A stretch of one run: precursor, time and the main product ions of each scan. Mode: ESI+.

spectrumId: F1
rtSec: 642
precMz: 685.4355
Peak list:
685.439 : 100;
683.432 : 77;
89.057 : 52;
617.512 : 29;
618.523 : 27;
683.541 : 27;
389.251 : 25;
570.389 : 22;
383.266 : 21;
515.369 : 21;
90.963 : 21;
230.988 : 21;
294.188 : 20;
496.317 : 19;
257.156 : 19;
441.181 : 19;
157.110 : 18;
458.428 : 18;
378.985 : 18;
551.500 : 18;
642.961 : 18;
85.107 : 18;
266.825 : 18;
582.172 : 18;
614.550 : 18;
667.307 : 17;
357.007 : 17;
367.255 : 17;
583.395 : 17;
155.103 : 17;
612.413 : 17;
107.966 : 16;
288.197 : 16;
359.140 : 16;
495.325 : 16;
503.326 : 16

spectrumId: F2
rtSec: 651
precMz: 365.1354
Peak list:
183.182 : 100;
149.027 : 80;
266.050 : 70;
305.162 : 68;
184.167 : 67;
211.866 : 62;
205.918 : 56;
119.146 : 54;
275.193 : 51;
324.328 : 51;
67.056 : 45;
252.050 : 45;
323.302 : 44;
268.918 : 40

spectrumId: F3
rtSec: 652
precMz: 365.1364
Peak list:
349.322 : 100;
184.887 : 92;
159.876 : 71;
214.216 : 63;
109.108 : 61;
170.911 : 57;
323.756 : 57;
189.010 : 55;
184.163 : 53;
207.175 : 49;
288.721 : 49;
281.118 : 43;
363.206 : 42;
365.135 : 40;
265.081 : 33;
252.874 : 31;
249.224 : 30;
262.862 : 28;
335.369 : 27;
116.001 : 26;
357.387 : 26

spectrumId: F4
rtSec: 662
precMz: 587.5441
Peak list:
587.543 : 100;
264.245 : 7;
554.373 : 7;
289.940 : 6;
255.154 : 6;
268.818 : 6;
80.947 : 6;
285.913 : 6;
117.093 : 6;
161.018 : 6;
281.226 : 6;
266.181 : 5;
90.974 : 5;
584.383 : 5;
233.169 : 5;
247.205 : 5;
519.258 : 5;
525.354 : 5;
291.880 : 5;
177.067 : 5;
277.240 : 5;
521.362 : 5;
134.021 : 5;
283.849 : 5;
223.897 : 5;
282.939 : 5;
359.199 : 5;
375.898 : 5;
400.194 : 5;
553.381 : 5;
554.879 : 5;
195.962 : 4

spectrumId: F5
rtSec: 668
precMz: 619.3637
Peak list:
619.362 : 100;
363.215 : 16;
617.377 : 13;
371.211 : 13;
277.234 : 12;
617.460 : 12;
383.132 : 12;
419.217 : 11;
477.885 : 11;
531.222 : 11;
603.404 : 11;
157.087 : 10;
438.990 : 10;
117.089 : 10;
221.136 : 10;
617.511 : 10;
471.332 : 10;
520.995 : 10;
487.133 : 9;
386.181 : 9;
385.147 : 9;
337.964 : 9;
616.574 : 9;
173.129 : 8;
255.990 : 8;
371.161 : 8;
573.754 : 8;
574.959 : 8;
605.181 : 8;
403.725 : 8;
497.379 : 8;
394.764 : 8;
491.302 : 8;
503.128 : 8;
616.486 : 8;
617.577 : 8

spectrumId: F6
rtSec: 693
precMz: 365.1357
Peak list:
158.966 : 100;
176.069 : 98;
184.190 : 92;
163.064 : 90;
157.091 : 82;
191.090 : 80;
197.050 : 80;
183.183 : 77;
189.049 : 72;
178.962 : 71;
219.055 : 69;
263.201 : 69;
199.856 : 67;
162.047 : 66;
124.112 : 64;
281.168 : 62;
90.975 : 57;
105.037 : 52

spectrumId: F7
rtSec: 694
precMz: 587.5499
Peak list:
587.550 : 100;
585.532 : 16;
565.386 : 15;
140.070 : 14;
324.900 : 11;
177.087 : 11;
310.322 : 11;
333.295 : 11;
453.317 : 11;
176.068 : 11;
165.925 : 10;
247.086 : 10;
298.275 : 10;
425.935 : 10;
459.334 : 10;
585.413 : 10;
585.750 : 10;
158.963 : 10;
528.390 : 10;
200.856 : 9;
298.028 : 9;
417.335 : 9;
517.295 : 9;
512.423 : 9;
166.043 : 9;
583.524 : 9;
148.931 : 9;
229.147 : 9;
310.259 : 9;
543.383 : 9;
415.222 : 8;
158.019 : 8;
222.951 : 8;
157.124 : 8;
369.061 : 8;
497.357 : 8

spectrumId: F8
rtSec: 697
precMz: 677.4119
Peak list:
677.409 : 100;
242.287 : 24;
563.448 : 20;
223.132 : 19;
675.547 : 19;
375.319 : 18;
246.136 : 18;
115.076 : 17;
582.879 : 17;
675.462 : 17;
242.151 : 16;
269.988 : 16;
675.394 : 16;
216.934 : 16;
304.008 : 16;
316.968 : 15;
302.212 : 15;
247.204 : 15;
674.544 : 15;
176.025 : 14;
226.953 : 14;
375.227 : 14;
385.243 : 14;
474.933 : 13;
99.079 : 13;
357.145 : 13;
391.185 : 13;
641.926 : 13;
344.876 : 13;
184.888 : 13;
264.991 : 13;
315.031 : 13;
426.103 : 13;
652.003 : 13;
200.031 : 12;
200.962 : 12

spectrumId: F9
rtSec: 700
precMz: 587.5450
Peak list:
587.544 : 100;
216.921 : 21;
291.222 : 17;
177.052 : 13;
82.946 : 12;
585.474 : 12;
520.257 : 11;
226.949 : 11;
156.956 : 11;
175.029 : 10;
213.980 : 10;
269.005 : 10;
132.984 : 10;
337.961 : 10;
524.223 : 10;
459.317 : 10;
299.280 : 10;
517.151 : 10;
175.126 : 9;
292.098 : 9;
292.231 : 9;
176.069 : 9;
468.193 : 9;
158.970 : 9;
228.015 : 9;
331.260 : 9;
120.991 : 9;
354.884 : 9;
585.548 : 9;
253.947 : 8;
339.322 : 8;
301.037 : 8;
453.166 : 8;
123.117 : 8;
184.973 : 8;
303.009 : 8

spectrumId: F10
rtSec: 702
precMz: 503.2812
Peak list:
503.281 : 100;
457.268 : 23;
301.211 : 20;
176.059 : 17;
501.325 : 17;
317.212 : 16;
216.924 : 15;
184.892 : 15;
239.141 : 15;
446.257 : 15;
160.982 : 14;
334.950 : 14;
148.935 : 13;
378.990 : 13;
379.176 : 13;
177.073 : 12;
411.276 : 12;
501.441 : 12;
161.032 : 12;
287.139 : 12;
96.918 : 12;
353.759 : 12;
501.377 : 12;
457.338 : 11;
173.041 : 11;
162.997 : 11;
190.981 : 11;
218.914 : 11;
367.896 : 10;
437.191 : 10;
399.234 : 10;
485.400 : 10;
329.248 : 10;
255.121 : 10;
386.187 : 10;
458.291 : 10

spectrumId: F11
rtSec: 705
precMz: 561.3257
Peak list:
561.326 : 100;
559.518 : 90;
559.379 : 66;
515.336 : 32;
371.176 : 18;
158.965 : 18;
241.110 : 17;
140.056 : 16;
305.208 : 15;
162.045 : 15;
503.359 : 15;
119.088 : 15;
408.314 : 15;
83.048 : 14;
99.081 : 14;
544.592 : 14;
379.250 : 14;
433.004 : 14;
107.971 : 13;
220.922 : 13;
431.210 : 13;
539.611 : 13;
525.373 : 13;
225.159 : 12;
418.171 : 12;
457.192 : 12;
473.275 : 12;
478.318 : 12;
283.015 : 12;
258.076 : 11;
176.070 : 11;
216.925 : 11;
250.006 : 11;
290.976 : 11;
298.020 : 11;
135.002 : 10

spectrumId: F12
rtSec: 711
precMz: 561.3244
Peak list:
559.515 : 100;
559.376 : 62;
561.325 : 45;
515.326 : 23;
515.133 : 14;
226.951 : 13;
300.127 : 12;
513.375 : 11;
296.204 : 11;
222.888 : 11;
428.077 : 11;
123.939 : 10;
547.335 : 10;
218.920 : 10;
310.309 : 10;
327.008 : 10;
399.274 : 10;
285.165 : 10;
90.973 : 10;
558.460 : 10;
147.046 : 9;
507.832 : 9;
558.498 : 9;
162.050 : 9;
411.174 : 9;
477.305 : 9;
516.318 : 9;
256.953 : 9;
375.337 : 9;
172.036 : 9;
240.967 : 9;
82.946 : 8;
297.937 : 8

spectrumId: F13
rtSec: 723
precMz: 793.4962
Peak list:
793.488 : 100;
130.155 : 28;
791.580 : 22;
99.097 : 20;
141.150 : 19;
191.123 : 17;
319.954 : 17;
157.125 : 16;
131.033 : 15;
278.926 : 15;
307.006 : 15;
719.014 : 15;
132.098 : 15;
789.620 : 15;
501.838 : 14;
511.962 : 14;
607.490 : 14;
263.124 : 14;
450.167 : 14;
308.006 : 14;
359.845 : 14;
733.446 : 14;
367.038 : 13;
216.925 : 13;
331.195 : 13;
302.055 : 13;
371.906 : 13;
118.087 : 13;
751.435 : 13;
462.888 : 12;
139.074 : 12;
604.216 : 12;
317.172 : 12;
366.011 : 12;
419.313 : 12;
446.253 : 12

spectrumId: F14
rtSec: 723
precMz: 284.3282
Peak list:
186.057 : 100;
284.328 : 95;
175.062 : 56;
188.069 : 27;
252.315 : 25;
228.097 : 24;
240.264 : 24;
95.086 : 24;
187.050 : 22;
201.077 : 20;
176.069 : 20;
243.303 : 20;
280.991 : 18;
130.070 : 18;
216.102 : 17;
200.070 : 16;
218.911 : 16;
282.219 : 16;
146.057 : 15;
203.087 : 15;
167.887 : 15;
265.101 : 14;
127.973 : 12;
241.233 : 9

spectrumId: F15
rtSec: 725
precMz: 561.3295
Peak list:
559.517 : 100;
561.329 : 83;
559.382 : 49;
515.330 : 16;
271.235 : 15;
327.179 : 14;
90.978 : 13;
175.040 : 13;
280.936 : 13;
167.072 : 12;
426.161 : 12;
162.056 : 12;
163.037 : 12;
226.954 : 12;
299.361 : 12;
218.919 : 12;
258.952 : 12;
558.515 : 12;
107.971 : 12;
135.003 : 12;
444.455 : 12;
285.029 : 11;
493.313 : 11;
516.427 : 11;
189.011 : 11;
474.194 : 10;
559.444 : 10;
159.008 : 10;
531.479 : 10;
249.181 : 10;
371.166 : 9;
450.992 : 9;
176.065 : 9;
246.998 : 9;
286.995 : 9;
472.961 : 9

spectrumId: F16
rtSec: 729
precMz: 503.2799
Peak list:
503.282 : 100;
399.241 : 23;
371.185 : 22;
457.271 : 19;
501.374 : 17;
107.966 : 16;
162.055 : 16;
184.887 : 16;
417.210 : 16;
301.205 : 15;
458.274 : 14;
135.003 : 14;
285.235 : 14;
184.974 : 14;
176.052 : 14;
211.032 : 14;
157.080 : 13;
252.867 : 13;
128.955 : 13;
163.006 : 13;
347.000 : 13;
436.234 : 13;
80.949 : 13;
500.533 : 12;
158.962 : 12;
213.053 : 12;
216.927 : 12;
198.996 : 12;
305.301 : 12;
443.317 : 12;
230.985 : 12;
331.223 : 12;
84.098 : 11;
187.151 : 11;
499.773 : 11;
390.201 : 10

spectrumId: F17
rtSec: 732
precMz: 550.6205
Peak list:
550.620 : 100;
90.974 : 12;
82.078 : 9;
184.982 : 8;
298.340 : 8;
287.040 : 8;
548.831 : 8;
117.092 : 8;
301.219 : 7;
281.167 : 7;
282.291 : 6;
486.777 : 6;
328.753 : 6;
341.364 : 6;
547.825 : 6;
176.064 : 6;
254.923 : 6;
157.083 : 6;
311.288 : 6;
548.598 : 6;
219.997 : 6;
371.200 : 6;
451.317 : 6;
473.336 : 6;
316.835 : 6;
240.961 : 5;
250.247 : 5;
288.146 : 5;
232.086 : 5;
402.273 : 5;
184.882 : 5;
373.129 : 5;
107.967 : 5;
151.144 : 5;
485.366 : 5;
547.330 : 5

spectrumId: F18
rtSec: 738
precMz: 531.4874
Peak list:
531.487 : 100;
158.962 : 23;
226.954 : 12;
262.879 : 12;
325.082 : 12;
529.402 : 11;
198.972 : 10;
168.999 : 10;
124.083 : 10;
220.084 : 10;
397.141 : 9;
321.162 : 9;
329.195 : 9;
283.259 : 9;
467.204 : 9;
119.086 : 9;
258.274 : 9;
487.277 : 9;
230.983 : 8;
175.036 : 8;
389.245 : 8;
487.339 : 8;
68.968 : 8;
227.950 : 8;
529.328 : 8;
134.018 : 8;
182.971 : 8;
243.943 : 7;
469.456 : 7;
311.099 : 7;
91.051 : 7;
238.162 : 7;
333.860 : 7;
176.068 : 7;
318.048 : 7;
529.766 : 7

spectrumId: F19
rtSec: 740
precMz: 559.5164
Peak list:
559.516 : 100;
158.967 : 29;
516.314 : 23;
216.916 : 19;
304.997 : 16;
349.272 : 15;
496.749 : 15;
357.155 : 14;
458.283 : 14;
106.965 : 13;
401.140 : 13;
358.979 : 13;
125.019 : 13;
266.206 : 13;
226.955 : 12;
184.890 : 12;
514.440 : 12;
470.339 : 12;
483.537 : 12;
176.994 : 11;
502.013 : 11;
515.328 : 11;
455.006 : 11;
207.147 : 10;
281.295 : 10;
298.034 : 10;
326.984 : 10;
140.186 : 10;
464.224 : 10;
501.385 : 10;
270.963 : 10;
297.150 : 10;
421.135 : 9;
450.915 : 9;
491.953 : 9

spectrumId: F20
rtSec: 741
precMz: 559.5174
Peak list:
559.519 : 100;
515.322 : 54;
557.448 : 25;
357.146 : 24;
206.093 : 23;
453.451 : 22;
311.951 : 22;
286.046 : 21;
90.979 : 21;
175.035 : 20;
234.047 : 19;
161.017 : 19;
348.926 : 18;
305.129 : 18;
218.929 : 17;
226.957 : 17;
538.370 : 17;
317.134 : 17;
371.965 : 17;
524.339 : 17;
516.412 : 17;
557.626 : 16;
198.955 : 16;
391.106 : 16;
525.191 : 16;
239.169 : 15;
359.152 : 15;
457.277 : 15;
293.103 : 14;
425.143 : 14;
512.381 : 14;
226.985 : 14;
357.068 : 14;
470.335 : 14;
503.114 : 14;
185.884 : 13

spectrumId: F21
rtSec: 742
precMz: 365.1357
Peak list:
86.093 : 100;
184.890 : 78;
251.082 : 72;
169.066 : 70;
325.325 : 69;
284.287 : 68;
183.183 : 65;
160.034 : 63;
249.105 : 53;
123.115 : 51;
363.209 : 41;
319.190 : 37;
161.871 : 35

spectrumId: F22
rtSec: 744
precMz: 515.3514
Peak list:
515.355 : 100;
176.063 : 24;
90.979 : 22;
513.408 : 20;
265.974 : 15;
284.275 : 15;
262.861 : 13;
376.828 : 13;
175.035 : 13;
177.012 : 13;
251.122 : 12;
257.264 : 12;
312.037 : 12;
512.498 : 11;
280.994 : 11;
318.791 : 11;
320.953 : 11;
177.067 : 11;
226.954 : 11;
497.238 : 11;
283.251 : 10;
471.367 : 10;
413.280 : 10;
469.303 : 10;
493.190 : 10;
106.950 : 10;
158.963 : 10;
513.292 : 10;
162.047 : 9;
321.167 : 9;
323.165 : 9;
362.125 : 8;
471.329 : 8;
219.001 : 8;
381.209 : 8;
176.808 : 8

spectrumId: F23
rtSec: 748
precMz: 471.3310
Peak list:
471.327 : 100;
469.348 : 24;
469.387 : 17;
330.870 : 15;
174.018 : 15;
465.291 : 14;
135.009 : 13;
162.055 : 13;
413.206 : 13;
85.942 : 13;
406.020 : 12;
469.533 : 12;
296.067 : 12;
411.200 : 12;
424.450 : 12;
428.967 : 12;
221.022 : 11;
283.259 : 11;
125.059 : 11;
132.984 : 11;
469.420 : 11;
302.160 : 11;
405.199 : 10;
426.349 : 10;
441.270 : 10;
190.051 : 10;
268.996 : 10;
225.209 : 9;
371.148 : 9;
438.140 : 9;
401.335 : 9;
227.896 : 9;
425.315 : 9;
413.258 : 9;
231.249 : 8;
427.281 : 8

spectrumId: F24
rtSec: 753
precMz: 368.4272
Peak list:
368.428 : 100;
324.328 : 17;
325.329 : 7;
244.164 : 6;
213.125 : 4;
182.903 : 4;
183.184 : 4;
172.092 : 4;
196.104 : 4;
109.102 : 4;
233.076 : 4;
241.074 : 4;
176.065 : 3;
150.030 : 3;
194.024 : 3;
216.926 : 3;
86.101 : 3;
81.073 : 3;
324.374 : 3;
224.993 : 3;
353.391 : 3;
177.074 : 3;
184.192 : 3;
194.240 : 3;
198.883 : 3;
151.147 : 2;
184.888 : 2;
149.135 : 2;
366.652 : 2;
291.683 : 2

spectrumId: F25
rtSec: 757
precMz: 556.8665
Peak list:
226.949 : 100;
87.048 : 83;
534.997 : 77;
239.155 : 67;
554.881 : 65;
316.287 : 64;
471.144 : 64;
496.083 : 64;
509.491 : 64;
495.215 : 63;
327.223 : 62;
517.188 : 62;
554.377 : 61;
328.202 : 59;
553.295 : 58;
216.961 : 57;
175.030 : 55;
316.160 : 55;
515.341 : 55;
216.921 : 54;
362.920 : 53;
457.952 : 53;
509.405 : 53;
553.352 : 53;
186.012 : 52;
206.891 : 52;
269.957 : 52;
107.967 : 51;
188.040 : 51;
292.910 : 51;
452.806 : 51;
486.964 : 51;
232.091 : 50;
288.950 : 50;
554.620 : 50;
211.035 : 49

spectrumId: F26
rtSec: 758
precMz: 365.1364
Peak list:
174.788 : 100;
161.018 : 95;
91.979 : 94;
175.088 : 92;
162.047 : 91;
158.965 : 83;
363.219 : 80;
226.944 : 75;
163.068 : 73;
349.333 : 66;
363.162 : 56;
306.186 : 45;
351.413 : 38;
184.105 : 36

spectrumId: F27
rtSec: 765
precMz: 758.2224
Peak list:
299.062 : 100;
359.028 : 64;
281.051 : 34;
503.108 : 31;
415.037 : 29;
225.043 : 28;
300.065 : 28;
355.069 : 27;
239.096 : 27;
416.037 : 24;
429.089 : 23;
756.484 : 21;
417.027 : 20;
149.048 : 17;
221.081 : 17;
341.023 : 17;
295.103 : 16;
207.034 : 15;
167.062 : 15;
285.016 : 14;
282.062 : 14;
361.028 : 13;
301.066 : 13;
175.137 : 12;
192.975 : 12;
200.950 : 11;
360.034 : 11;
226.949 : 11;
243.936 : 11;
270.981 : 11;
418.026 : 11;
268.970 : 11;
342.678 : 11;
167.838 : 10;
273.198 : 10;
181.950 : 10

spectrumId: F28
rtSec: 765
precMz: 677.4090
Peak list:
677.406 : 100;
663.449 : 12;
675.551 : 12;
396.942 : 10;
634.387 : 10;
674.486 : 10;
459.383 : 10;
495.216 : 10;
277.070 : 10;
371.167 : 10;
255.292 : 10;
302.025 : 10;
344.130 : 9;
190.061 : 8;
379.098 : 8;
675.439 : 8;
631.409 : 8;
408.270 : 8;
501.994 : 8;
620.336 : 8;
537.419 : 7;
661.155 : 7;
441.316 : 7;
632.405 : 7;
645.505 : 7;
148.937 : 7;
189.164 : 7;
391.137 : 7;
537.866 : 7;
584.992 : 7;
619.920 : 7;
283.262 : 7;
618.520 : 7;
133.083 : 7;
565.364 : 7;
163.110 : 7

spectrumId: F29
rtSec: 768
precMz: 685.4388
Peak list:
685.436 : 100;
683.443 : 34;
242.294 : 20;
683.545 : 19;
176.070 : 16;
89.057 : 15;
533.314 : 13;
526.355 : 13;
106.959 : 12;
682.443 : 12;
682.770 : 12;
656.423 : 12;
200.860 : 12;
259.833 : 12;
492.982 : 12;
278.924 : 12;
216.920 : 11;
300.291 : 11;
346.018 : 11;
666.459 : 11;
177.111 : 11;
683.279 : 11;
133.086 : 11;
158.961 : 11;
226.952 : 11;
346.995 : 11;
294.941 : 11;
343.140 : 10;
376.253 : 10;
549.182 : 10;
163.001 : 10;
305.022 : 10;
420.961 : 10;
514.329 : 10;
524.491 : 10;
653.833 : 10

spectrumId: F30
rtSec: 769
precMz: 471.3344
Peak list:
471.330 : 100;
469.397 : 24;
285.124 : 15;
184.980 : 14;
469.144 : 14;
176.073 : 14;
301.222 : 13;
81.085 : 12;
374.690 : 12;
184.895 : 12;
90.980 : 12;
172.118 : 12;
84.044 : 11;
315.188 : 11;
371.158 : 11;
427.263 : 11;
235.904 : 11;
277.108 : 10;
336.920 : 10;
356.076 : 10;
336.125 : 10;
339.154 : 10;
160.973 : 10;
311.304 : 10;
337.209 : 10;
413.378 : 10;
469.345 : 10;
138.853 : 9;
193.084 : 9;
279.961 : 9;
333.152 : 9;
358.273 : 9;
469.308 : 9;
107.967 : 9;
123.092 : 9;
196.031 : 9

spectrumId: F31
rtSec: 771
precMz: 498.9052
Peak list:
226.953 : 100;
496.327 : 43;
90.978 : 26;
497.316 : 21;
158.966 : 18;
364.984 : 15;
250.879 : 14;
178.990 : 13;
365.018 : 13;
48.056 : 13;
213.244 : 13;
226.023 : 13;
456.949 : 13;
227.004 : 13;
132.008 : 13;
459.980 : 12;
229.004 : 12;
496.814 : 12;
287.985 : 12;
312.207 : 11;
372.167 : 11;
496.460 : 11;
162.049 : 11;
203.128 : 11;
425.064 : 11;
431.188 : 11;
461.388 : 11;
283.130 : 11;
162.072 : 10;
243.938 : 10;
361.967 : 10;
496.375 : 10;
241.216 : 10;
320.889 : 10;
429.283 : 10;
240.266 : 10

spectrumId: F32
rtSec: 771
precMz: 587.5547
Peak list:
587.553 : 100;
226.953 : 29;
585.485 : 22;
216.928 : 20;
90.989 : 17;
218.919 : 16;
176.076 : 16;
213.003 : 16;
206.985 : 15;
158.966 : 14;
489.284 : 14;
584.382 : 14;
184.984 : 14;
368.929 : 14;
200.950 : 14;
340.976 : 14;
414.276 : 14;
439.201 : 14;
322.144 : 13;
177.075 : 13;
197.932 : 12;
459.319 : 12;
369.911 : 12;
386.183 : 12;
538.328 : 12;
397.421 : 11;
451.192 : 11;
585.372 : 11;
44.988 : 11;
132.987 : 11;
191.065 : 11;
318.827 : 11;
317.055 : 11;
550.368 : 11;
247.988 : 10;
249.936 : 10

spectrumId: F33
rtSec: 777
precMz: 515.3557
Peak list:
515.361 : 100;
513.409 : 40;
256.260 : 21;
513.462 : 21;
176.069 : 20;
176.038 : 17;
90.973 : 16;
129.060 : 16;
132.101 : 15;
211.031 : 14;
124.119 : 13;
164.089 : 13;
447.470 : 13;
243.841 : 13;
512.995 : 13;
191.185 : 12;
243.943 : 12;
417.213 : 12;
429.286 : 12;
256.320 : 12;
107.971 : 12;
427.262 : 12;
329.138 : 11;
175.035 : 11;
381.317 : 11;
370.231 : 11;
449.215 : 11;
195.058 : 11;
310.837 : 11;
267.051 : 10;
287.154 : 10;
319.053 : 10;
425.173 : 10;
513.517 : 10;
282.183 : 10;
512.501 : 10

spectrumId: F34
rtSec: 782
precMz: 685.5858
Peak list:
685.590 : 100;
683.590 : 32;
173.186 : 14;
167.105 : 13;
157.135 : 12;
91.000 : 12;
304.695 : 12;
492.540 : 11;
215.218 : 11;
216.972 : 11;
551.491 : 11;
683.682 : 11;
283.233 : 11;
392.025 : 11;
373.977 : 10;
451.084 : 10;
127.172 : 10;
162.083 : 10;
301.051 : 10;
489.061 : 10;
159.000 : 10;
298.346 : 10;
461.198 : 10;
615.164 : 10;
619.090 : 10;
132.081 : 9;
261.143 : 9;
342.286 : 9;
450.514 : 9;
682.698 : 9;
243.989 : 9;
445.259 : 9;
482.283 : 9;
305.188 : 9;
429.386 : 9;
683.789 : 9

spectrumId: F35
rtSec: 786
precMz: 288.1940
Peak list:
175.063 : 100;
288.192 : 78;
186.054 : 46;
188.069 : 46;
146.057 : 29;
147.065 : 26;
176.070 : 18;
286.181 : 16;
133.054 : 15;
187.056 : 13;
174.053 : 12;
121.039 : 12;
159.040 : 12;
200.133 : 11;
158.967 : 11;
155.071 : 9;
200.069 : 9;
204.118 : 9;
202.084 : 9;
148.066 : 9;
184.886 : 8;
129.167 : 8;
189.075 : 8;
200.108 : 8;
201.085 : 7;
162.049 : 7;
188.147 : 7;
231.168 : 6;
286.266 : 6;
94.936 : 6;
175.128 : 5;
162.085 : 4;
187.191 : 4;
70.994 : 4;
213.906 : 4

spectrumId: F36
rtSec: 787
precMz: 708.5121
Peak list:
663.451 : 100;
551.327 : 86;
607.388 : 62;
664.460 : 51;
226.948 : 34;
243.943 : 30;
495.261 : 27;
552.334 : 21;
608.399 : 20;
496.275 : 16;
200.952 : 15;
230.089 : 14;
381.234 : 13;
255.159 : 13;
497.279 : 13;
409.761 : 13;
162.053 : 12;
162.998 : 11;
550.171 : 10;
665.457 : 10;
553.263 : 10;
604.661 : 10;
117.089 : 10;
161.085 : 10;
440.193 : 10;
289.184 : 9;
448.346 : 9;
527.415 : 9;
368.849 : 9;
408.012 : 9;
416.862 : 9;
180.022 : 9;
364.244 : 9;
363.933 : 9;
648.255 : 9;
607.491 : 9

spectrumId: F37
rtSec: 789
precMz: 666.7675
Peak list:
226.952 : 100;
362.922 : 32;
664.451 : 29;
229.147 : 26;
430.917 : 25;
203.132 : 21;
283.272 : 20;
440.202 : 19;
607.393 : 17;
663.443 : 15;
608.386 : 15;
186.121 : 15;
259.176 : 14;
260.040 : 14;
175.132 : 14;
221.143 : 14;
315.974 : 14;
348.072 : 13;
627.919 : 13;
559.382 : 13;
291.218 : 12;
365.247 : 12;
200.947 : 12;
475.262 : 12;
287.183 : 12;
337.962 : 12;
405.903 : 12;
553.355 : 12;
664.954 : 12;
247.829 : 11;
298.024 : 11;
157.101 : 11;
426.763 : 11;
438.281 : 11;
465.081 : 11;
530.869 : 11

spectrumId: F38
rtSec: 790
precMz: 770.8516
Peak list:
226.951 : 100;
362.925 : 50;
430.912 : 38;
216.923 : 18;
108.082 : 18;
158.964 : 17;
109.078 : 17;
429.910 : 17;
174.940 : 15;
208.893 : 15;
330.006 : 15;
90.976 : 14;
632.970 : 14;
110.076 : 14;
163.946 : 14;
389.244 : 14;
298.017 : 13;
354.907 : 13;
420.887 : 13;
381.816 : 12;
495.747 : 12;
132.105 : 12;
428.909 : 12;
515.892 : 12;
770.861 : 12;
110.057 : 12;
284.820 : 12;
524.270 : 12;
341.307 : 11;
140.959 : 11;
363.945 : 11;
465.917 : 11;
508.764 : 11;
195.101 : 11;
294.938 : 11;
329.227 : 11

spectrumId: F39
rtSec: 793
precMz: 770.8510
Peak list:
226.951 : 100;
362.924 : 77;
430.919 : 29;
227.956 : 11;
634.887 : 8;
431.916 : 8;
200.120 : 8;
705.972 : 8;
336.930 : 8;
565.686 : 7;
90.979 : 7;
296.984 : 7;
252.874 : 7;
143.186 : 7;
158.966 : 7;
438.963 : 7;
447.896 : 7;
456.873 : 7;
244.943 : 6;
524.839 : 6;
301.199 : 6;
547.894 : 6;
429.177 : 6;
498.140 : 6;
504.844 : 6;
644.379 : 6;
243.945 : 6;
211.247 : 6;
559.048 : 6;
91.977 : 5;
547.382 : 5;
287.264 : 5;
466.196 : 5;
507.120 : 5;
162.020 : 5;
313.737 : 5

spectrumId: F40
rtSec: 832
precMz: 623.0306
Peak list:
474.342 : 100;
623.025 : 71;
462.793 : 69;
321.887 : 63;
499.213 : 63;
182.959 : 62;
514.857 : 59;
602.048 : 59;
527.396 : 56;
565.212 : 55;
468.847 : 54;
495.118 : 51;
448.767 : 50;
526.903 : 50;
528.620 : 50;
415.320 : 50;
496.800 : 49;
518.287 : 48;
533.439 : 48;
176.080 : 47;
500.587 : 46;
504.406 : 46;
226.969 : 44;
248.935 : 44;
409.817 : 44;
476.301 : 44;
563.210 : 44;
240.107 : 43;
349.244 : 43;
396.399 : 43;
495.414 : 43;
515.593 : 43;
443.058 : 42;
533.485 : 42;
519.346 : 41;
193.995 : 40

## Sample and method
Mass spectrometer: maXis
Run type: blank
Project: CF Strains Todd Hewitt Agar
